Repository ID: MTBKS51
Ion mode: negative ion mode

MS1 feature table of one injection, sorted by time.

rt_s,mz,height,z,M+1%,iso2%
886,685.488,1.4e1,-,-,-
886,120.899,1.3e1,-,-,-
886,135.891,1.2e1,-,-,-
887,136.890,3.3e1,-,-,-
887,101.924,1.8e1,-,-,-
888,713.181,1.9e1,-,-,-
888,137.005,1.2e1,-,-,-
889,113.922,1.5e1,-,-,-
890,176.856,1.5e1,-,-,-
890,294.183,5.1e0,-,-,-
891,199.851,4.5e1,-,-,-
891,142.941,6.1e0,-,-,-
891,123.899,1.0e1,-,-,-
892,683.466,2.3e1,-,-,-
892,195.812,1.3e1,-,-,-
892,145.928,9.1e0,-,-,-
893,465.315,1.4e1,-,-,-
893,481.328,5.1e0,-,-,-
894,120.900,1.1e1,-,-,-
895,168.832,1.8e1,-,-,-
895,201.853,1.5e1,-,-,-
895,339.195,1.3e1,-,-,-
895,172.829,3.3e1,-,-,-
896,683.459,2.7e1,-,-,-
896,486.282,1.0e1,-,-,-
896,293.174,4.5e1,-,-,-
896,210.821,1.7e1,-,-,-
897,113.926,1.9e1,-,-,-
897,685.464,1.6e1,-,-,-
897,141.928,6.1e0,-,-,-
898,293.179,4.1e1,-,-,-
898,714.181,1.1e1,-,-,-
899,494.110,1.0e1,-,-,-
899,135.892,1.2e1,-,-,-
899,163.867,6.6e0,-,-,-
900,168.840,1.9e1,-,-,-
900,102.931,1.7e1,-,-,-
900,308.749,1.5e1,-,-,-
900,120.899,1.2e1,-,-,-
901,234.818,1.9e1,-,-,-
